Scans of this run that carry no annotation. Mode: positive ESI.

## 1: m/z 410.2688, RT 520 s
410.269 100
408.209 1
343.203 2
342.208 2
248.131 3
246.108 2
182.044 5
181.067 2
180.065 27
164.069 4
162.056 4
137.022 2
133.104 2
122.031 6
121.028 72
111.044 1
107.053 2
96.080 3
95.084 2

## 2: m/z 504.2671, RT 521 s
504.266 100
502.362 21
502.286 12
501.363 32
487.254 12
442.335 11
409.726 11
374.158 14
368.174 21
367.182 64
366.139 11
365.655 13
365.151 44
356.146 11
350.177 23
349.167 62
335.257 26
332.158 13
317.182 16
309.114 19
305.089 15
298.106 16
281.082 23
280.097 19
267.089 32
259.095 56
255.093 28
251.079 10
237.077 15
219.051 14
189.058 15
187.148 14
145.050 15
140.069 11
133.103 16
121.027 11

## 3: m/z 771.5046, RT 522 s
771.505 54
753.495 3
735.498 3
612.468 3
611.456 10
610.455 40
610.394 3
609.454 100
592.442 3
591.446 7
535.417 3
517.403 6
360.222 3
359.220 9
335.243 3
241.176 3
227.171 4
211.148 3
209.131 4
199.147 3
197.129 5
196.120 3
195.116 3
185.131 6
183.116 5
181.102 3
171.116 6
169.100 5
161.131 5
157.100 3
147.116 3
143.087 3
135.116 3
129.068 2
91.037 3
81.069 3

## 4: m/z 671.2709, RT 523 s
671.271 90
669.345 4
669.296 7
668.287 4
623.266 5
600.237 5
599.232 24
598.236 51
597.235 100
570.238 8
569.237 20
525.209 4
509.175 9
497.174 6
496.171 6
485.182 5
482.155 10
481.145 12
470.187 6
469.185 18
468.177 13
467.174 11
454.156 5
453.151 4
443.191 6
442.185 4
441.191 15
441.139 5
440.169 5
439.137 7
438.143 5
426.163 4
425.159 9
412.143 4
349.143 5
291.195 6

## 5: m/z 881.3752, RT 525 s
881.374 100
879.354 12
837.345 8
836.348 7
835.336 37
637.309 9
636.293 14
621.270 12
609.277 9
608.266 28
607.253 62
583.248 22
582.251 20
575.227 7
548.240 9
547.234 20
523.231 6
509.217 9
505.269 8
505.199 5
504.771 10
504.268 14
503.302 9
502.300 13
501.297 48
497.361 7
454.174 5
450.198 16
449.195 8
430.176 8
421.263 13
403.182 13
372.115 7
313.272 34
253.090 11
183.041 12

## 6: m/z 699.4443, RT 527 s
699.443 100
697.429 41
697.325 3
697.270 2
696.419 1
608.266 1
601.362 3
593.264 2
592.261 4
591.261 8
587.354 1
531.247 2
515.376 1
515.243 2
503.198 1
461.242 2
441.263 2
421.273 2
391.233 2
390.238 3
389.228 9
387.206 2
378.265 1
377.267 8
349.146 2
334.208 2
333.202 17
331.190 3
323.148 1
319.226 1
313.274 2
183.044 3
173.045 2
135.117 1
133.102 1
97.100 1

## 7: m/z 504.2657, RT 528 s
504.262 91
501.358 19
501.290 18
464.230 20
463.231 23
456.230 21
455.730 50
455.227 100
385.190 11
367.181 35
365.658 25
365.153 31
356.168 10
349.168 22
335.256 25
335.187 15
325.118 13
318.184 12
317.180 22
316.117 23
303.115 9
287.115 23
281.079 15
269.108 48
267.087 29
259.099 12
252.097 10
251.095 25
249.078 16
243.088 13
237.078 21
231.087 9
195.067 10
183.065 12
98.974 9
95.086 9

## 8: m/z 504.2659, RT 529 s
504.262 89
502.555 13
502.372 13
502.311 20
501.799 13
501.368 71
501.303 18
488.299 15
487.291 36
456.230 33
455.729 31
455.686 13
455.232 100
433.185 16
431.226 21
388.204 18
376.179 15
366.155 15
365.156 19
349.170 40
335.248 15
333.250 15
327.137 13
324.119 15
316.119 19
287.117 35
285.101 26
281.077 28
269.105 26
267.090 24
259.092 20
251.073 15
245.087 18
229.087 29
181.050 14
133.102 13

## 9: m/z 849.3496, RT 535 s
849.360 3
847.523 7
846.501 10
845.501 14
609.256 6
608.257 37
607.256 100
606.242 2
605.243 2
576.228 4
575.228 10
565.252 2
547.235 8
531.240 2
503.240 4
503.199 2
502.203 4
501.217 3
489.228 3
475.210 4
474.199 3
473.196 2
459.179 2

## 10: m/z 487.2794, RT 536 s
487.281 100
485.352 6
485.227 3
476.326 3
468.240 3
463.657 3
449.214 3
443.364 2
439.321 4
431.223 5
431.142 3
430.148 3
423.151 3
376.177 3
375.173 8
369.155 2
369.106 3
351.720 2
340.296 4
340.270 3
339.286 17
272.072 3
263.054 4
260.105 4
259.094 15
249.182 2
243.100 6
230.094 3
219.062 3
199.129 3
163.072 3
148.995 35
136.118 3
121.106 3
107.086 3
83.086 5

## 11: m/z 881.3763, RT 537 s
881.372 35
836.327 5
835.336 11
637.295 3
636.298 6
621.279 3
610.266 3
609.260 8
608.257 40
607.254 100
583.260 8
582.246 10
563.258 3
561.248 3
548.234 3
547.236 17
535.233 3
531.230 3
523.228 4
515.204 4
509.224 4
503.247 3
502.192 5
476.244 2
475.212 8
465.202 3
461.198 2
459.216 3
454.170 3
450.193 5
449.202 5
447.216 5
431.186 3
422.207 3
229.083 3
225.138 3

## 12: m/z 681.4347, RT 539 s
681.436 100
679.483 4
679.445 2
679.351 3
678.506 4
678.422 2
677.435 2
653.297 2
645.302 6
635.240 3
598.769 2
569.336 2
565.234 2
553.307 2
516.154 2
505.249 3
480.661 2
478.192 3
451.245 2
437.207 2
426.220 3
420.128 2
408.272 2
387.217 7
378.182 3
373.229 6
361.248 2
349.140 4
335.253 2
333.202 4
331.188 12
317.206 3
274.897 2
239.238 2
189.112 2
133.100 4

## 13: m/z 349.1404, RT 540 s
349.143 100
347.257 91
346.209 4
339.279 3
337.654 6
335.280 6
332.281 3
330.201 3
326.136 4
309.206 3
300.041 3
291.172 5
289.146 3
286.035 3
284.152 3
255.027 6
233.235 4
215.070 4
213.045 4
208.085 4
204.186 3
199.054 3
191.181 3
191.000 4
181.059 3
179.149 6
171.042 4
167.138 4
161.132 4
145.074 4
125.094 3
123.163 3
123.079 4
121.030 3
101.060 3
99.983 3

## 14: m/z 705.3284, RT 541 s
703.446 3
703.406 3
702.458 8
701.463 8
611.280 2
610.277 6
609.265 40
608.262 100
608.182 2
607.266 5
549.245 6
548.240 2
543.413 3
537.240 2
536.233 3
535.234 15
527.375 2
524.408 2
523.398 3
506.227 2
503.200 3
477.234 4
476.217 14
475.216 21
448.215 4
447.212 14
445.165 3
433.200 3
429.164 2
377.177 2
376.163 2
313.275 8
285.172 4
267.160 4
251.066 2
211.132 3

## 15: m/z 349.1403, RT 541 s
349.142 100
347.256 73
347.176 5
347.149 3
335.276 4
334.234 5
333.207 2
317.694 6
316.207 3
311.135 3
307.162 4
306.199 4
293.192 3
291.161 4
287.099 3
277.110 3
266.082 4
260.069 3
257.084 3
239.094 3
238.045 2
236.990 4
233.182 4
231.103 3
228.073 3
216.150 3
190.044 4
189.023 5
167.043 4
125.134 4
121.101 4
113.058 4
111.049 4
101.053 5
93.073 3
81.070 5

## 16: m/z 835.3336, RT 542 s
835.338 100
833.526 5
832.529 9
831.522 12
610.276 7
609.264 22
608.261 54
607.255 76
577.233 6
576.230 4
575.229 9
549.240 5
548.239 11
547.237 29
537.238 6
535.232 9
533.225 3
487.211 8
476.212 9
475.211 21
474.211 4
461.228 4
448.214 5
447.221 5
446.216 3
445.200 6
434.210 4
433.171 3
418.175 4
395.170 4
328.103 4
223.122 4
214.054 6
213.054 96
199.088 3
185.058 12

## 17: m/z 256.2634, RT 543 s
256.263 100
244.075 4
243.063 10
236.131 2
231.063 2
230.058 2
229.049 54
227.069 19
226.060 3
217.084 2
217.049 2
213.052 9
211.075 2
205.049 6
203.072 2
203.030 6
202.081 2
202.026 4
201.054 11
200.044 1
198.066 2
189.055 5
187.037 2
184.053 3
177.054 2
173.059 4
171.080 2
162.032 2
161.060 5
159.079 2
135.082 1
130.122 2
128.060 3
88.074 4
85.064 1
83.084 2

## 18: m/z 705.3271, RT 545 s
703.455 4
702.464 12
701.469 6
611.271 2
610.269 12
609.265 34
608.262 100
607.260 7
597.372 3
550.248 2
548.248 5
548.215 3
547.230 3
536.232 4
535.232 27
531.244 2
523.217 3
520.209 3
504.210 2
503.223 4
488.181 3
476.208 9
475.214 17
464.194 2
461.218 3
448.234 3
447.223 9
432.191 2
427.176 3
367.217 3
326.163 3
321.165 2
285.169 2
259.094 3
182.094 2
145.105 3

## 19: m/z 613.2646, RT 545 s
613.265 100
610.275 4
573.262 4
572.254 14
571.256 66
570.270 7
570.242 6
569.272 7
539.234 4
528.275 5
527.260 8
512.237 5
511.225 4
503.254 9
497.252 4
497.215 4
484.252 5
483.237 12
483.201 4
469.223 3
467.239 5
455.248 5
441.217 3
439.212 5
438.206 10
437.240 4
437.199 3
425.193 7
423.230 3
422.205 4
411.216 6
396.189 4
395.181 4
367.192 3
353.263 6
313.123 3

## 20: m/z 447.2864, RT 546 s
447.280 34
445.367 8
445.292 100
444.742 10
429.333 10
428.705 10
426.148 8
404.182 8
403.218 12
399.359 10
390.057 8
379.211 14
343.223 21
332.138 8
301.092 10
299.071 8
285.036 11
238.157 10
229.112 8
229.086 10
223.136 9
219.074 13
211.140 9
210.161 9
183.042 42
182.088 11
180.077 8
173.062 8
161.135 19
155.008 50
151.079 8
138.096 9
113.056 8
109.097 9
107.083 8
101.005 11

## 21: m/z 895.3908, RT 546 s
895.390 25
893.369 5
861.335 3
655.303 6
654.301 28
653.297 59
625.295 6
623.273 7
622.274 49
621.269 100
613.280 4
612.287 10
611.284 31
603.268 3
593.265 5
584.289 6
583.295 6
580.252 5
579.257 13
575.225 7
552.269 5
551.259 7
549.234 5
548.241 6
547.233 19
523.268 6
520.266 3
519.228 3
515.232 3
503.248 3
491.206 3
487.210 5
475.203 4
463.214 4
446.213 6
368.175 4

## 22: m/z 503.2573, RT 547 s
503.260 66
501.363 64
501.288 100
501.190 12
500.345 10
469.171 12
465.337 8
462.232 9
458.157 8
449.232 11
433.094 7
401.115 7
365.164 13
364.161 8
349.161 7
347.156 21
339.660 9
316.115 8
278.229 10
277.218 21
260.099 6
259.093 21
257.023 7
252.071 17
249.077 6
245.188 7
243.088 6
227.125 7
200.981 17
182.977 7
182.122 7
172.958 7
164.031 7
151.038 7
139.004 13
123.039 8

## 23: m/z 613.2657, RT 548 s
613.266 100
611.357 46
611.293 14
610.471 6
610.274 14
593.344 8
573.274 4
572.262 23
571.253 52
570.240 7
569.275 5
541.265 5
527.274 4
512.234 8
503.759 6
498.226 8
497.216 5
485.239 5
483.212 9
469.226 7
454.218 6
439.208 4
411.223 9
409.195 5
395.188 7
394.211 5
381.212 5
353.273 6
353.177 5
349.135 5
323.260 4
313.172 5
311.180 5
272.158 4
254.107 4
137.058 5

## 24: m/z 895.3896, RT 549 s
895.390 65
893.391 19
875.459 12
857.447 11
849.332 11
654.310 12
653.294 22
652.303 11
651.296 27
650.300 46
649.301 76
635.278 11
622.277 46
621.267 100
611.280 12
603.269 11
596.261 11
583.298 9
579.261 18
576.263 35
575.264 80
551.282 11
549.249 11
548.239 14
547.235 11
503.240 22
488.213 11
461.235 16
431.223 11
429.125 11
403.195 11
397.189 10
311.137 10
253.088 10
253.061 10
252.119 10

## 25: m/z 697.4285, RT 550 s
697.429 100
695.456 4
695.383 3
695.322 3
651.399 5
650.395 4
631.382 3
526.234 3
519.403 11
444.224 3
441.123 7
437.356 3
423.734 3
403.189 6
389.232 5
387.214 9
373.232 4
373.072 3
354.296 4
347.128 4
335.183 4
333.902 4
333.204 14
331.189 6
329.149 4
314.283 6
313.273 4
313.187 3
313.142 4
284.167 3
281.176 5
254.058 3
253.144 4
231.219 4
207.137 3
204.112 5

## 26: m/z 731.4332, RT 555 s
731.433 100
729.456 2
728.480 2
728.419 3
712.543 2
612.288 1
569.386 2
557.245 2
555.226 1
520.296 3
519.288 5
471.341 3
454.212 2
453.207 13
450.736 3
450.236 4
422.243 2
421.186 1
405.185 2
404.186 7
403.188 40
374.201 1
354.267 1
353.263 5
350.150 2
349.143 14
336.127 3
335.261 2
335.123 13
334.119 13
319.091 2
284.122 1
281.114 2
161.126 1
131.082 2
95.084 2

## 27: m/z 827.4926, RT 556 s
827.494 100
825.532 5
825.459 1
823.534 1
766.508 1
609.448 1
595.402 1
552.291 1
551.288 2
550.270 2
549.266 4
536.294 1
535.287 1
521.295 2
520.299 5
519.290 16
499.357 1
498.326 1
497.320 1
449.311 1
401.193 1
383.094 1
365.229 1
336.256 1
335.258 3
333.201 2
332.184 1
331.188 6
291.196 1
283.111 1
243.086 3
135.081 1
133.099 1
133.084 1
89.060 1
81.067 1

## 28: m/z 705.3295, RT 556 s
705.333 3
703.447 6
701.457 4
621.418 3
610.267 11
609.267 32
608.264 100
607.258 3
606.244 3
550.252 3
548.241 7
536.239 6
535.237 19
529.385 7
477.219 5
476.222 8
475.213 20
462.204 5
461.227 3
448.219 8
447.221 8
446.175 4
433.201 5
391.155 3
335.255 7
322.115 3
269.173 10
261.223 3
251.082 3
225.139 3
171.118 3
167.150 3
161.133 3
123.084 3
95.083 5
79.053 4

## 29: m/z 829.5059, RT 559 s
829.506 100
827.497 8
803.317 1
608.262 1
607.262 2
597.365 1
591.318 1
552.286 1
551.280 6
549.256 1
520.292 3
519.293 12
500.827 1
477.227 1
476.229 1
475.215 1
471.219 1
459.176 1
447.222 1
431.181 1
411.207 1
380.195 1
373.114 1
349.227 1
336.259 1
335.254 1
334.206 1
333.204 7
243.080 1
225.138 1
213.054 3
201.039 1
171.113 1
127.039 1
114.075 1
93.069 1

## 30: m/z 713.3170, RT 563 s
713.317 100
711.355 7
696.316 16
695.307 21
682.287 6
681.295 8
667.280 8
664.284 32
663.285 67
635.241 8
619.299 6
618.278 6
607.250 19
590.242 7
588.251 6
579.236 11
573.243 10
562.245 6
545.214 17
544.210 27
517.222 7
516.197 7
515.161 8
489.225 8
488.232 6
487.271 6
487.175 7
475.210 8
474.210 6
461.213 10
460.220 6
459.210 7
457.211 6
377.266 6
259.094 10
87.042 7

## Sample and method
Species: Citrus sinensis
Instrument: maXis 4G
Preparation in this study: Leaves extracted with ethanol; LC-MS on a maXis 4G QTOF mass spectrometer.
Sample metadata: extract: ethanol; method: maXis 4G LC-MS; material: leaf
Study: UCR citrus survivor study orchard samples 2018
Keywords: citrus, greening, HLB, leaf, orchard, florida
